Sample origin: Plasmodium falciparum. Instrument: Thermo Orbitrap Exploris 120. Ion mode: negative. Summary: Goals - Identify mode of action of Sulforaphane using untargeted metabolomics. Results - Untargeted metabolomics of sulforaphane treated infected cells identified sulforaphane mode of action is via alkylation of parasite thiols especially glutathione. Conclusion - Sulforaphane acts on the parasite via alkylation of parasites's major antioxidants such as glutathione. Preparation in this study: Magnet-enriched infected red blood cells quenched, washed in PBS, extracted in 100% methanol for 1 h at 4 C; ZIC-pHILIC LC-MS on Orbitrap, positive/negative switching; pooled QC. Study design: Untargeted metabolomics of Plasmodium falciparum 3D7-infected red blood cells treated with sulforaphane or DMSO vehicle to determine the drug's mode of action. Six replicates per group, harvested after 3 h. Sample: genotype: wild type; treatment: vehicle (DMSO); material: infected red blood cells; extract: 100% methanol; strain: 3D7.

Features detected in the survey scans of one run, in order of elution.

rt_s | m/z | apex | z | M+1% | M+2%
729 | 641.966 | 1.0e5 | - | - | -
729 | 211.134 | 7.9e4 | - | - | -
730 | 296.895 | 5.9e5 | - | - | -
730 | 176.941 | 5.3e5 | - | - | -
730 | 176.931 | 5.1e5 | - | - | -
730 | 436.828 | 3.7e5 | - | - | -
730 | 356.999 | 3.4e5 | - | - | -
730 | 941.860 | 2.3e5 | - | - | -
730 | 764.357 | 2.0e5 | - | - | -
730 | 737.350 | 1.9e5 | - | - | -
730 | 813.346 | 1.5e5 | - | - | -
730 | 824.336 | 1.5e5 | - | - | -
730 | 285.271 | 1.5e5 | - | - | -
730 | 911.323 | 1.4e5 | - | - | -
730 | 276.895 | 1.4e5 | - | - | -
730 | 264.474 | 1.1e5 | - | - | -
730 | 277.217 | 1.0e5 | - | - | -
730 | 623.954 | 1.0e5 | - | - | -
730 | 394.846 | 1.0e5 | - | - | -
730 | 370.934 | 9.8e4 | - | - | -
730 | 213.150 | 8.9e4 | - | - | -
730 | 642.791 | 8.8e4 | - | - | -
730 | 336.877 | 8.8e4 | - | - | -
730 | 225.124 | 8.6e4 | - | - | -
730 | 662.989 | 7.8e4 | - | - | -
731 | 534.805 | 4.9e5 | - | - | -
731 | 134.047 | 3.8e5 | - | - | -
731 | 308.057 | 3.3e5 | - | - | -
731 | 316.910 | 3.1e5 | - | - | -
731 | 843.884 | 2.8e5 | - | - | -
731 | 821.902 | 2.7e5 | - | - | -
731 | 775.348 | 2.5e5 | - | - | -
731 | 875.761 | 2.5e5 | - | - | -
731 | 446.057 | 2.1e5 | - | - | -
731 | 922.313 | 2.1e5 | - | - | -
731 | 962.746 | 2.0e5 | - | - | -
731 | 835.327 | 1.9e5 | - | - | -
731 | 387.010 | 1.8e5 | - | - | -
731 | 919.878 | 1.8e5 | - | - | -
731 | 556.787 | 1.3e5 | - | - | -
731 | 176.925 | 1.1e5 | - | - | -
731 | 205.160 | 1.1e5 | - | - | -
731 | 653.781 | 1.1e5 | - | - | -
731 | 194.961 | 9.9e4 | - | - | -
731 | 176.947 | 9.2e4 | - | - | -
731 | 677.368 | 8.3e4 | - | - | -
732 | 826.772 | 8.0e5 | - | - | -
732 | 668.816 | 6.8e5 | - | - | -
732 | 717.804 | 5.7e5 | - | - | -
732 | 549.306 | 5.6e5 | 1 | 27 | -
732 | 263.475 | 4.4e5 | - | - | -
732 | 96.974 | 3.5e5 | - | - | -
732 | 96.975 | 2.9e5 | - | - | -
732 | 657.825 | 2.2e5 | - | - | -
732 | 873.326 | 2.0e5 | - | - | -
732 | 726.359 | 1.9e5 | - | - | -
732 | 391.153 | 1.7e5 | - | - | -
732 | 654.764 | 1.6e5 | - | - | -
732 | 973.737 | 1.5e5 | - | - | -
732 | 895.307 | 1.4e5 | - | - | -
732 | 78.961 | 1.3e5 | - | - | -
732 | 639.373 | 9.8e4 | - | - | -
732 | 267.233 | 8.4e4 | - | - | -
732 | 183.103 | 6.7e4 | - | - | -
733 | 679.807 | 6.5e5 | - | - | -
733 | 766.793 | 4.8e5 | - | - | -
733 | 619.827 | 4.5e5 | - | - | -
733 | 924.749 | 4.5e5 | - | - | -
733 | 935.739 | 3.4e5 | - | - | -
733 | 745.908 | 3.3e5 | - | - | -
733 | 864.769 | 2.7e5 | - | - | -
733 | 224.763 | 2.4e5 | - | - | -
733 | 356.861 | 2.3e5 | - | - | -
733 | 688.362 | 2.2e5 | - | - | -
733 | 297.047 | 2.2e5 | - | - | -
733 | 570.839 | 2.0e5 | - | - | -
733 | 454.839 | 2.0e5 | - | - | -
733 | 1022.725 | 1.7e5 | - | - | -
733 | 840.045 | 1.7e5 | - | - | -
733 | 933.303 | 1.6e5 | - | - | -
733 | 767.889 | 1.4e5 | - | - | -
733 | 255.913 | 1.3e5 | - | - | -
733 | 140.919 | 9.3e4 | - | - | -
733 | 260.125 | 8.1e4 | - | - | -
733 | 797.330 | 7.8e4 | - | - | -
733 | 137.024 | 7.0e4 | - | - | -
734 | 946.731 | 5.3e5 | - | - | -
734 | 837.763 | 5.3e5 | - | - | -
734 | 777.784 | 5.2e5 | - | - | -
734 | 527.958 | 4.2e5 | - | - | -
734 | 346.125 | 3.5e5 | - | - | -
734 | 775.474 | 3.4e5 | - | - | -
734 | 318.877 | 3.1e5 | - | - | -
734 | 886.752 | 2.6e5 | - | - | -
734 | 995.719 | 2.2e5 | - | - | -
734 | 984.729 | 2.0e5 | - | - | -
734 | 786.338 | 1.9e5 | - | - | -
734 | 748.341 | 1.7e5 | - | - | -
734 | 884.316 | 1.7e5 | - | - | -
734 | 1044.708 | 1.6e5 | - | - | -
734 | 865.865 | 1.5e5 | - | - | -
734 | 534.845 | 1.2e5 | - | - | -
734 | 200.922 | 1.1e5 | - | - | -
734 | 168.991 | 1.1e5 | - | - | -
734 | 283.228 | 1.0e5 | - | - | -
734 | 549.940 | 9.3e4 | - | - | -
734 | 70.092 | 8.5e4 | - | - | -
734 | 135.031 | 6.9e4 | - | - | -
735 | 848.754 | 7.8e5 | - | - | -
735 | 690.798 | 6.3e5 | - | - | -
735 | 581.830 | 5.1e5 | - | - | -
735 | 739.786 | 4.8e5 | - | - | -
735 | 788.775 | 4.5e5 | - | - | -
735 | 641.809 | 4.1e5 | - | - | -
735 | 647.930 | 3.9e5 | - | - | -
735 | 897.743 | 3.1e5 | - | - | -
735 | 303.233 | 3.1e5 | - | - | -
735 | 289.033 | 3.1e5 | - | - | -
735 | 957.721 | 3.0e5 | - | - | -
735 | 154.928 | 2.9e5 | - | - | -
735 | 908.734 | 2.7e5 | - | - | -
735 | 228.205 | 2.5e5 | - | - | -
735 | 859.745 | 2.4e5 | - | - | -
735 | 181.072 | 9.4e4 | - | - | -
735 | 266.968 | 8.9e4 | - | - | -
735 | 307.166 | 8.7e4 | - | - | -
735 | 283.192 | 6.8e4 | - | - | -
736 | 701.789 | 5.0e5 | - | - | -
736 | 870.736 | 5.0e5 | - | - | -
736 | 180.952 | 4.7e5 | - | - | -
736 | 592.821 | 4.6e5 | - | - | -
736 | 712.780 | 4.2e5 | - | - | -
736 | 799.766 | 4.1e5 | - | - | -
736 | 968.713 | 3.9e5 | - | - | -
736 | 810.757 | 3.8e5 | - | - | -
736 | 222.765 | 3.1e5 | - | - | -
736 | 821.747 | 3.0e5 | - | - | -
736 | 919.725 | 2.6e5 | - | - | -
736 | 990.696 | 2.5e5 | - | - | -
736 | 979.703 | 1.9e5 | - | - | -
736 | 220.767 | 1.4e5 | - | - | -
736 | 167.852 | 1.4e5 | - | - | -
736 | 299.259 | 1.3e5 | - | - | -
736 | 963.842 | 1.0e5 | - | - | -
736 | 171.848 | 8.8e4 | - | - | -
736 | 241.181 | 7.8e4 | - | - | -
737 | 772.759 | 7.0e5 | - | - | -
737 | 794.741 | 4.6e5 | - | - | -
737 | 603.812 | 4.3e5 | - | - | -
737 | 892.718 | 4.2e5 | - | - | -
737 | 761.768 | 4.0e5 | - | - | -
737 | 614.803 | 3.9e5 | - | - | -
737 | 663.791 | 3.8e5 | - | - | -
737 | 220.900 | 3.7e5 | - | - | -
737 | 543.832 | 3.2e5 | - | - | -
737 | 178.815 | 2.7e5 | - | - | -
737 | 1012.677 | 2.7e5 | - | - | -
737 | 723.771 | 2.7e5 | - | - | -
737 | 832.739 | 2.6e5 | - | - | -
737 | 930.715 | 2.5e5 | - | - | -
737 | 941.707 | 2.3e5 | - | - | -
737 | 169.850 | 2.1e5 | - | - | -
737 | 176.817 | 2.0e5 | - | - | -
737 | 783.750 | 1.8e5 | - | - | -
737 | 340.859 | 1.7e5 | - | - | -
737 | 274.887 | 9.8e4 | - | - | -
737 | 215.092 | 9.0e4 | - | - | -
737 | 85.029 | 8.7e4 | - | - | -
737 | 184.002 | 7.5e4 | - | - | -
737 | 789.870 | 7.3e4 | - | - | -
737 | 388.027 | 6.5e4 | - | - | -
738 | 358.869 | 8.0e5 | - | - | -
738 | 696.764 | 6.7e5 | - | - | -
738 | 625.794 | 4.2e5 | - | - | -
738 | 816.723 | 3.7e5 | - | - | -
738 | 527.817 | 3.5e5 | - | - | -
738 | 565.814 | 3.3e5 | - | - | -
738 | 516.825 | 3.1e5 | - | - | -
738 | 685.773 | 2.9e5 | - | - | -
738 | 914.700 | 2.7e5 | - | - | -
738 | 587.796 | 2.2e5 | - | - | -
738 | 647.775 | 2.1e5 | - | - | -
738 | 707.755 | 1.8e5 | - | - | -
738 | 710.344 | 1.1e5 | - | - | -
738 | 270.252 | 8.4e4 | - | - | -
738 | 862.028 | 6.9e4 | - | - | -
739 | 500.810 | 7.2e5 | - | - | -
739 | 598.787 | 7.2e5 | - | - | -
739 | 140.919 | 6.9e5 | - | - | -
739 | 133.014 | 6.5e5 | - | - | -
739 | 742.069 | 6.2e5 | 1 | 25 | -
739 | 380.851 | 5.8e5 | - | - | -
739 | 620.769 | 5.4e5 | - | - | -
739 | 718.746 | 5.1e5 | - | - | -
739 | 239.017 | 4.6e5 | - | - | -
739 | 538.808 | 4.0e5 | - | - | -
739 | 309.506 | 4.0e5 | 2 | 29 | -
739 | 165.019 | 3.5e5 | - | - | -
739 | 511.801 | 2.9e5 | - | - | -
739 | 467.837 | 2.7e5 | - | - | -
739 | 740.728 | 2.6e5 | - | - | -
739 | 549.799 | 2.5e5 | - | - | -
739 | 489.819 | 2.4e5 | - | - | -
739 | 609.778 | 1.9e5 | - | - | -
739 | 767.735 | 1.6e5 | - | - | -
739 | 669.757 | 1.6e5 | - | - | -
739 | 669.912 | 1.6e5 | - | - | -
739 | 729.737 | 1.6e5 | - | - | -
739 | 176.910 | 1.3e5 | - | - | -
739 | 180.813 | 1.2e5 | - | - | -
739 | 391.842 | 1.1e5 | - | - | -
739 | 623.359 | 1.1e5 | - | - | -
739 | 115.004 | 1.0e5 | - | - | -
739 | 270.216 | 9.0e4 | - | - | -
739 | 82.954 | 9.0e4 | - | - | -
739 | 346.056 | 7.5e4 | - | - | -
739 | 201.077 | 6.4e4 | - | - | -
739 | 402.833 | 8.2e5 | - | - | -
739 | 522.792 | 6.6e5 | - | - | -
739 | 544.774 | 6.6e5 | - | - | -
739 | 642.751 | 3.8e5 | - | - | -
739 | 664.733 | 3.2e5 | - | - | -
739 | 462.813 | 2.8e5 | - | - | -
739 | 451.821 | 2.7e5 | - | - | -
739 | 342.854 | 2.6e5 | - | - | -
739 | 560.787 | 2.6e5 | - | - | -
739 | 686.715 | 2.6e5 | - | - | -
739 | 103.004 | 2.4e5 | - | - | -
739 | 533.783 | 2.4e5 | - | - | -
739 | 571.781 | 2.3e5 | - | - | -
739 | 762.711 | 2.3e5 | - | - | -
739 | 331.863 | 1.9e5 | - | - | -
739 | 582.772 | 1.9e5 | - | - | -
739 | 555.765 | 1.6e5 | - | - | -
739 | 713.726 | 1.5e5 | - | - | -
739 | 615.745 | 1.5e5 | - | - | -
739 | 702.731 | 1.4e5 | - | - | -
739 | 746.696 | 1.1e5 | - | - | -
739 | 199.134 | 9.0e4 | - | - | -
739 | 620.020 | 8.4e4 | - | - | -
740 | 300.885 | 7.3e5 | - | - | -
740 | 424.815 | 5.8e5 | - | - | -
740 | 508.797 | 3.6e5 | - | - | -
740 | 566.756 | 3.3e5 | - | - | -
740 | 366.856 | 2.5e5 | - | - | -
740 | 406.827 | 2.3e5 | - | - | -
740 | 473.804 | 2.2e5 | - | - | -
740 | 484.794 | 2.0e5 | - | - | -
740 | 362.850 | 1.8e5 | - | - | -
740 | 495.785 | 1.7e5 | - | - | -
740 | 395.836 | 1.7e5 | - | - | -
740 | 488.788 | 1.7e5 | - | - | -
740 | 435.806 | 1.6e5 | - | - | -
740 | 324.865 | 1.3e5 | - | - | -
740 | 806.676 | 1.3e5 | - | - | -
740 | 163.061 | 1.3e5 | - | - | -
740 | 307.085 | 1.2e5 | - | - | -
740 | 386.238 | 1.1e5 | - | - | -
740 | 373.841 | 9.3e4 | - | - | -
740 | 216.903 | 9.1e4 | - | - | -
741 | 757.424 | 4.3e5 | 1 | 41 | 100
741 | 340.877 | 4.0e5 | - | - | -
741 | 198.937 | 3.1e5 | - | - | -
741 | 549.952 | 2.7e5 | - | - | -
741 | 530.780 | 2.6e5 | - | - | -
741 | 121.041 | 2.5e5 | - | - | -
741 | 399.830 | 2.2e5 | - | - | -
741 | 417.818 | 2.2e5 | - | - | -
741 | 764.051 | 2.0e5 | - | - | -
741 | 554.782 | 2.0e5 | - | - | -
741 | 572.771 | 1.7e5 | - | - | -
741 | 672.721 | 1.7e5 | - | - | -
741 | 477.797 | 1.5e5 | - | - | -
741 | 344.861 | 1.5e5 | - | - | -
741 | 260.998 | 1.4e5 | - | - | -
741 | 326.873 | 1.4e5 | - | - | -
741 | 459.809 | 1.3e5 | - | - | -
741 | 441.821 | 1.2e5 | - | - | -
741 | 749.706 | 1.2e5 | - | - | -
741 | 583.762 | 1.1e5 | - | - | -
741 | 606.748 | 1.0e5 | - | - | -
741 | 741.498 | 1.0e5 | - | - | -
741 | 322.867 | 1.0e5 | - | - | -
741 | 200.955 | 9.0e4 | - | - | -
741 | 601.749 | 8.8e4 | - | - | -
741 | 282.874 | 6.5e4 | - | - | -
742 | 406.849 | 5.3e5 | - | - | -
742 | 388.838 | 3.3e5 | - | - | -
742 | 370.850 | 3.0e5 | - | - | -
742 | 337.865 | 2.8e5 | - | - | -
742 | 355.853 | 2.4e5 | - | - | -
742 | 452.812 | 2.2e5 | - | - | -
742 | 636.744 | 1.9e5 | - | - | -
742 | 578.785 | 1.5e5 | - | - | -
742 | 470.800 | 1.4e5 | - | - | -
742 | 570.772 | 1.3e5 | - | - | -
742 | 463.803 | 1.2e5 | - | - | -
742 | 512.791 | 1.2e5 | - | - | -
742 | 689.727 | 9.4e4 | - | - | -
742 | 731.717 | 9.1e4 | - | - | -
742 | 419.826 | 8.9e4 | - | - | -
742 | 565.773 | 7.6e4 | - | - | -
742 | 534.796 | 7.3e4 | - | - | -
742 | 753.699 | 7.3e4 | - | - | -
742 | 658.726 | 7.2e4 | - | - | -
742 | 118.051 | 6.5e4 | - | - | -
743 | 472.821 | 4.8e5 | - | - | -
743 | 494.803 | 2.8e5 | - | - | -
743 | 600.767 | 2.7e5 | - | - | -
743 | 536.794 | 2.5e5 | - | - | -
743 | 381.841 | 2.4e5 | - | - | -
743 | 434.823 | 2.3e5 | - | - | -
743 | 742.709 | 2.2e5 | - | - | -
743 | 194.906 | 2.1e5 | - | - | -
743 | 401.837 | 1.8e5 | - | - | -
743 | 684.750 | 1.1e5 | - | - | -
743 | 512.813 | 1.1e5 | - | - | -
743 | 764.690 | 1.0e5 | - | - | -
743 | 476.815 | 1.0e5 | - | - | -
743 | 308.885 | 9.9e4 | - | - | -
743 | 183.939 | 9.6e4 | - | - | -
743 | 870.655 | 9.5e4 | - | - | -
743 | 622.750 | 8.7e4 | - | - | -
743 | 892.636 | 7.6e4 | - | - | -
744 | 706.732 | 3.0e5 | - | - | -
744 | 518.806 | 2.4e5 | - | - | -
744 | 423.832 | 2.2e5 | - | - | -
744 | 834.678 | 2.1e5 | - | - | -
744 | 728.714 | 2.0e5 | - | - | -
744 | 372.858 | 2.0e5 | - | - | -
744 | 635.761 | 1.9e5 | - | - | -
744 | 695.741 | 1.9e5 | - | - | -
744 | 582.779 | 1.5e5 | - | - | -
744 | 571.934 | 1.1e5 | - | - | -
744 | 516.785 | 1.1e5 | - | - | -
744 | 717.723 | 1.1e5 | - | - | -
744 | 724.718 | 9.9e4 | - | - | -
744 | 454.820 | 8.4e4 | - | - | -
744 | 489.827 | 8.2e4 | - | - | -
744 | 624.770 | 7.8e4 | - | - | -
744 | 93.035 | 7.5e4 | - | - | -
745 | 565.048 | 5.9e5 | - | - | -
745 | 352.862 | 4.3e5 | - | - | -
745 | 713.474 | 3.9e5 | 1 | 47 | 31
745 | 319.876 | 3.8e5 | - | - | -
745 | 500.818 | 2.7e5 | - | - | -
745 | 593.770 | 2.0e5 | - | - | -
745 | 699.734 | 1.9e5 | - | - | -
745 | 1024.624 | 1.7e5 | - | - | -
745 | 447.835 | 1.3e5 | - | - | -
745 | 154.062 | 1.2e5 | - | - | -
745 | 132.868 | 1.1e5 | - | - | -
745 | 666.761 | 9.7e4 | - | - | -
745 | 770.705 | 8.9e4 | - | - | -
745 | 202.120 | 7.5e4 | - | - | -
746 | 458.826 | 5.8e5 | - | - | -
746 | 330.880 | 4.5e5 | - | - | -
746 | 405.844 | 4.0e5 | - | - | -
746 | 677.752 | 2.2e5 | - | - | -
746 | 688.744 | 2.0e5 | - | - | -
746 | 584.787 | 2.0e5 | - | - | -
746 | 617.773 | 1.9e5 | - | - | -
746 | 609.012 | 1.4e5 | - | - | -
746 | 772.711 | 1.1e5 | - | - | -
746 | 434.846 | 9.3e4 | - | - | -
746 | 719.407 | 8.8e4 | - | - | -
746 | 931.661 | 8.3e4 | - | - | -
746 | 690.074 | 6.8e4 | - | - | -
747 | 564.791 | 7.5e5 | - | - | -
747 | 659.764 | 3.2e5 | - | - | -
747 | 542.809 | 2.5e5 | - | - | -
747 | 74.962 | 2.4e5 | - | - | -
747 | 648.773 | 2.2e5 | - | - | -
747 | 238.929 | 2.2e5 | - | - | -
747 | 606.782 | 1.6e5 | - | - | -
747 | 752.717 | 1.3e5 | - | - | -
747 | 144.965 | 1.3e5 | - | - | -
747 | 308.061 | 1.3e5 | - | - | -
747 | 741.398 | 1.1e5 | 3 | 104 | -
747 | 446.959 | 1.0e5 | - | - | -
747 | 725.396 | 1.0e5 | - | - | -
747 | 283.256 | 9.0e4 | - | - | -
747 | 630.994 | 7.6e4 | - | - | -
748 | 304.901 | 5.8e5 | - | - | -
748 | 402.995 | 4.3e5 | - | - | -
748 | 323.883 | 3.7e5 | - | - | -
748 | 776.720 | 3.5e5 | - | - | -
748 | 476.837 | 3.4e5 | - | - | -
748 | 116.928 | 2.9e5 | - | - | -
748 | 424.977 | 2.0e5 | - | - | -
748 | 966.666 | 1.7e5 | - | - | -
748 | 706.077 | 1.5e5 | - | - | -
748 | 76.959 | 1.2e5 | - | - | -
748 | 712.746 | 1.2e5 | - | - | -
748 | 566.051 | 1.1e5 | - | - | -
748 | 806.052 | 1.1e5 | - | - | -
748 | 900.672 | 9.7e4 | - | - | -
748 | 790.051 | 9.2e4 | - | - | -
748 | 825.372 | 8.1e4 | - | - | -
748 | 955.662 | 8.0e4 | - | - | -
